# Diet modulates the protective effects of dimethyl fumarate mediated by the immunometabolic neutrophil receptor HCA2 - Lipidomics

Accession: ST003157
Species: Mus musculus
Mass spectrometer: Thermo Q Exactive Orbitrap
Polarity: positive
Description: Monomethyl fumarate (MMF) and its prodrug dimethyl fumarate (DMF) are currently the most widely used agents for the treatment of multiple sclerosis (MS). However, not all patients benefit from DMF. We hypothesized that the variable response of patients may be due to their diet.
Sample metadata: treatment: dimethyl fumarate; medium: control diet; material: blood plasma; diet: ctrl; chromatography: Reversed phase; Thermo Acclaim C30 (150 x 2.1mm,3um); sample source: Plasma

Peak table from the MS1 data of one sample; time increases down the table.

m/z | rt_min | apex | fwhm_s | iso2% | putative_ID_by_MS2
1346.177 | 21.26 | 1.1e7 | 11 | 60 |
864.799 | 21.26 | 1.0e7 | 13 | - | TG 51:1, C54H102O6 [M+NH4]+
695.573 | 21.30 | 3.4e8 | 14 | 13 |
1368.156 | 21.30 | 7.0e7 | 14 | 59 |
2040.734 | 21.30 | 1.3e7 | 14 | 103 |
916.831 | 21.30 | 1.3e7 | 16 | - | C58H110NO6+
742.648 | 21.30 | 1.3e7 | 19 | - |
1351.205 | 21.30 | 1.1e7 | 11 | - |
1377.219 | 21.35 | 2.1e8 | 8 | - |
717.637 | 21.35 | 2.2e7 | 14 | - |
1390.220 | 21.35 | 2.1e7 | 14 | - |
721.588 | 21.35 | 1.2e7 | 11 | - |
904.833 | 21.40 | 2.6e8 | 11 | 21 |
878.817 | 21.40 | 1.7e8 | 11 | 20 | TG 52:1, C55H104O6 [M+NH4]+
704.633 | 21.40 | 1.6e8 | 11 | 14 | C48H82NO2+
383.367 | 21.40 | 1.2e8 | 11 | - |
930.848 | 21.40 | 1.1e8 | 11 | 25 |
709.589 | 21.40 | 6.3e7 | 11 | 13 |
1391.231 | 21.40 | 4.2e7 | 8 | - |
909.788 | 21.40 | 3.6e7 | 11 | - |
852.801 | 21.40 | 3.4e7 | 8 | - |
956.863 | 21.40 | 2.7e7 | 11 | - |
605.550 | 21.40 | 2.4e7 | 11 | - |
883.772 | 21.40 | 2.4e7 | 11 | - |
935.804 | 21.40 | 1.5e7 | 11 | - |
1381.235 | 21.40 | 1.2e7 | 8 | - |
579.534 | 21.40 | 1.2e7 | 11 | - |
1263.173 | 21.44 | 8.1e7 | 8 | - |
1339.202 | 21.44 | 6.9e7 | 8 | - |
1353.217 | 21.44 | 5.5e7 | 8 | 58 |
640.602 | 21.44 | 4.0e7 | 8 | - |
1327.202 | 21.44 | 2.4e7 | 8 | - |
1937.772 | 21.49 | 4.6e7 | 11 | 100 |
1368.237 | 21.49 | 3.7e7 | 14 | 17 |
718.649 | 21.49 | 3.6e7 | 14 | - |
2613.376 | 21.49 | 2.1e7 | 11 | - |
666.572 | 21.49 | 1.2e7 | 11 | - |
1315.205 | 21.54 | 2.0e9 | 11 | 49 | C90H156NO4+
666.619 | 21.54 | 1.7e9 | 11 | 12 | CE 18:2, C45H76O2 [M+NH4]+
369.351 | 21.54 | 1.7e9 | 14 | - | C27H45+
1963.786 | 21.54 | 2.1e8 | 11 | - |
1017.936 | 21.54 | 1.1e8 | 11 | 35 |
371.357 | 21.54 | 7.6e7 | 14 | - |
1298.179 | 21.54 | 3.3e7 | 11 | 50 |
649.592 | 21.54 | 2.5e7 | 11 | - |
694.640 | 21.54 | 1.2e7 | 11 | - |
671.573 | 21.58 | 2.0e8 | 17 | - |
1320.157 | 21.58 | 8.8e7 | 14 | 51 |
1968.738 | 21.58 | 2.5e7 | 14 | - |
1329.218 | 21.63 | 1.8e8 | 17 | 51 |
680.634 | 21.63 | 9.4e7 | 11 | 13 |
383.367 | 21.63 | 9.2e7 | 14 | - |
1304.209 | 21.63 | 2.9e7 | 14 | - |
1334.173 | 21.63 | 2.8e7 | 19 | 53 |
1977.801 | 21.63 | 1.6e7 | 17 | - |
1982.748 | 21.63 | 1.1e7 | 17 | - |
888.838 | 21.63 | 1.1e7 | 14 | - |
1031.951 | 21.63 | 1.1e7 | 17 | 37 |
1343.228 | 21.67 | 4.2e7 | 22 | - |
906.848 | 21.67 | 3.5e7 | 14 | 24 | TG 54:1, C57H108O6 [M+NH4]+
685.589 | 21.67 | 3.2e7 | 11 | 14 |
862.822 | 21.67 | 1.6e7 | 11 | - |
694.649 | 21.72 | 4.0e7 | 11 | 15 |
397.382 | 21.72 | 3.9e7 | 11 | - |
932.864 | 21.72 | 3.5e7 | 14 | 22 | TG 56:2, C59H110O6 [M+NH4]+
958.880 | 21.72 | 2.6e7 | 11 | - | TG 58:3, C61H112O6 [M+NH4]+
1357.247 | 21.72 | 2.1e7 | 11 | - |
699.605 | 21.72 | 2.0e7 | 9 | - |
880.833 | 21.72 | 1.5e7 | 11 | 19 |
1348.186 | 21.72 | 1.2e7 | 11 | 69 |
984.896 | 21.76 | 1.1e7 | 17 | - | TG 60:4, C63H114O6 [M+NH4]+
1333.320 | 21.82 | 2.4e8 | 9 | 45 |
1332.236 | 21.82 | 6.2e7 | 14 | - |
1338.273 | 21.82 | 2.5e7 | 9 | 51 |
1988.867 | 21.82 | 2.1e7 | 9 | - |
369.351 | 21.86 | 9.3e8 | 14 | 4 |
1319.236 | 21.86 | 8.2e8 | 11 | 49 |
1326.278 | 21.86 | 6.8e8 | 11 | 47 |
668.634 | 21.86 | 3.2e8 | 14 | 13 | CE 18:1, C45H78O2 [M+NH4]+
675.677 | 21.86 | 1.5e8 | 11 | 11 |
1976.884 | 21.86 | 1.2e8 | 11 | - |
1969.833 | 21.86 | 1.2e8 | 11 | - |
1019.952 | 21.86 | 9.3e7 | 14 | 30 |
1324.189 | 21.86 | 6.3e7 | 14 | 52 |
673.589 | 21.86 | 5.4e7 | 14 | 13 |
1325.272 | 21.86 | 4.8e7 | 11 | - |
1026.995 | 21.86 | 4.2e7 | 11 | - |
1302.208 | 21.86 | 3.5e7 | 11 | - |
1310.255 | 21.86 | 3.0e7 | 11 | 17 |
1981.822 | 21.86 | 2.8e7 | 11 | - |
1974.780 | 21.86 | 2.0e7 | 11 | - |
1293.221 | 21.91 | 4.7e8 | 11 | 48 |
1300.263 | 21.91 | 1.5e8 | 11 | 45 |
1943.817 | 21.91 | 1.1e8 | 11 | 108 |
1950.871 | 21.91 | 6.1e7 | 11 | - |
1925.860 | 21.91 | 3.8e7 | 8 | 41 |
1276.193 | 21.91 | 3.5e7 | 11 | 46 |
916.869 | 21.91 | 1.3e7 | 14 | - |
1291.207 | 21.91 | 1.1e7 | 17 | - |
1267.205 | 21.95 | 1.5e8 | 11 | 44 |
1917.803 | 21.95 | 9.6e7 | 11 | 103 |
1298.174 | 21.95 | 4.7e7 | 11 | 44 |
1891.787 | 21.95 | 4.7e7 | 8 | 98 |
642.618 | 21.95 | 4.2e7 | 11 | 13 |
1333.244 | 21.95 | 3.7e7 | 20 | 43 |
1250.178 | 21.95 | 3.1e7 | 8 | 37 |
1922.749 | 21.95 | 2.3e7 | 8 | 83 |
1948.765 | 21.95 | 2.0e7 | 11 | - |
890.853 | 21.95 | 1.6e7 | 14 | - |
1306.222 | 21.95 | 1.3e7 | 14 | - |
1955.809 | 21.95 | 1.1e7 | 14 | - |
1307.233 | 22.00 | 5.2e7 | 11 | - |
383.367 | 22.00 | 2.9e7 | 11 | - |
1272.160 | 22.00 | 2.4e7 | 11 | 49 |
1896.739 | 22.00 | 1.6e7 | 11 | 99 |
960.895 | 22.00 | 1.2e7 | 11 | - | TG 58:2, C61H114O6 [M+NH4]+
1281.221 | 22.04 | 1.7e7 | 11 | 64 |
892.871 | 22.15 | 1.2e7 | 12 | 22 |
619.603 | 22.15 | 1.0e7 | 12 | - |
918.887 | 22.19 | 1.2e7 | 15 | - |
593.588 | 22.19 | 1.0e7 | 11 | - |
1323.270 | 22.34 | 3.5e7 | 11 | 48 |
1328.224 | 22.34 | 2.3e7 | 11 | 48 |
1975.885 | 22.34 | 1.0e7 | 8 | - |
1980.836 | 22.34 | 9.9e6 | 11 | 109 |
1263.192 | 22.34 | 9.7e6 | 11 | 48 |
